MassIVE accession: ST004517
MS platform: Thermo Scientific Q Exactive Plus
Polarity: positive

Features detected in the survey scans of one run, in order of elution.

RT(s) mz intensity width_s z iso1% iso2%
462 316.1390 6.5e5 4 - - -
463 457.1826 1.3e6 4 1 23 5
464 355.7120 2.6e6 8 2 32 -
464 347.1987 1.5e6 6 2 34 -
464 294.1122 1.2e6 4 1 20 -
464 258.1526 6.7e5 5 2 29 -
465 400.2538 4.5e5 19 - - -
465 394.1494 4.4e5 4 - - -
467 400.2175 1.7e6 5 1 20 -
467 393.2640 1.6e6 3 2 35 -
467 723.4366 7.6e5 3 1 37 -
469 518.3164 9.8e5 9 2 34 -
469 360.2065 9.7e5 4 2 36 -
469 562.3067 8.4e5 10 - - -
469 242.1520 6.9e5 10 2 27 -
469 368.7198 4.9e5 5 2 29 -
469 337.1757 2.4e6 4 1 19 -
470 424.1897 3.8e6 3 1 23 -
470 303.1703 2.4e6 5 1 18 -
470 431.2722 8.6e5 9 1 11 -
470 371.2155 5.5e5 11 - - -
471 321.1445 7.2e5 7 1 15 -
472 421.2590 1.9e6 4 2 37 -
472 754.4424 1.1e6 9 1 38 10
472 412.7458 7.6e5 4 2 36 -
473 380.2002 1.2e6 4 1 18 -
473 253.1507 7.5e5 4 2 22 -
473 342.2304 4.4e5 3 2 33 -
474 377.7251 2.9e6 9 2 36 -
474 369.2119 1.6e6 6 2 34 -
474 395.1964 1.0e6 5 1 26 -
476 575.3269 1.3e6 3 1 24 -
477 540.3295 9.6e5 10 2 52 -
477 307.1652 7.3e5 4 - - -
477 389.1229 5.4e5 4 1 24 -
477 403.7395 4.9e5 4 2 28 -
477 180.1018 4.8e5 5 - - -
477 221.1649 3.3e6 5 1 14 -
477 424.1897 3.0e6 3 1 23 -
477 471.2408 1.7e6 3 1 24 -
477 415.2771 1.5e6 4 2 45 -
477 393.2290 9.8e5 10 2 34 -
477 148.1120 8.9e5 5 1 12 -
477 355.2630 7.4e5 3 1 30 -
477 373.2736 6.9e5 3 1 22 -
478 312.1441 1.5e6 6 1 17 -
478 118.0651 8.1e5 6 1 10 -
478 163.1329 6.1e5 10 - - -
479 382.2197 9.4e5 4 2 32 -
479 194.1176 6.1e5 7 - - -
480 380.2002 8.8e5 4 1 19 -
480 453.2853 8.5e5 9 2 43 -
481 443.2724 1.2e6 4 2 45 -
481 434.7593 4.7e5 4 2 36 -
481 447.2964 2.3e6 4 1 25 3
482 562.3429 1.6e6 10 2 47 -
482 218.1300 1.1e6 4 - - -
482 798.4686 8.1e5 10 - - -
483 243.2068 1.2e6 5 1 13 -
483 606.3326 9.4e5 10 1 26 7
483 371.1447 6.5e5 4 1 16 -
483 364.2434 5.9e5 4 2 32 -
484 399.7382 3.4e6 8 2 33 -
484 343.1387 2.4e6 4 1 17 -
484 391.2248 1.8e6 6 2 37 -
484 365.1206 1.6e6 4 1 17 -
484 388.1964 1.4e6 5 1 17 -
485 237.0757 1.1e6 4 1 13 -
485 267.1339 8.8e5 4 1 14 -
485 394.2158 2.0e6 4 1 20 -
486 828.5152 3.7e6 3 1 42 13
486 444.2436 1.9e6 4 1 18 -
486 437.2902 1.6e6 4 2 45 -
486 243.0877 7.2e5 3 - - -
486 425.7523 5.1e5 4 - - -
487 415.2416 1.4e6 10 2 36 -
487 356.2541 5.2e5 4 - - -
488 584.3558 1.7e6 9 2 55 -
488 619.3530 9.5e5 4 1 26 -
488 404.2326 8.3e5 4 2 42 -
488 475.2983 8.3e5 9 2 46 -
488 408.2130 7.4e5 4 - - -
488 575.8424 4.5e5 10 - - -
489 447.2963 1.9e6 4 1 26 -
489 542.2702 1.7e6 4 1 28 -
489 842.4946 5.5e5 9 1 40 -
489 260.1493 4.8e5 4 - - -
489 218.1300 1.5e6 3 2 23 -
489 477.2340 9.9e5 12 1 25 5
489 321.1445 7.5e5 5 - - -
489 465.2853 7.4e5 3 2 41 -
489 435.2519 6.0e5 4 - - -
490 478.2755 9.0e5 4 - - -
491 459.2234 3.7e6 9 1 25 5
491 426.2054 1.3e6 4 1 21 -
491 392.1338 8.1e5 4 - - -
491 375.1074 5.5e5 4 - - -
491 219.0653 5.2e5 4 - - -
492 195.1492 5.6e5 5 - - -
493 394.2157 1.7e6 3 1 22 -
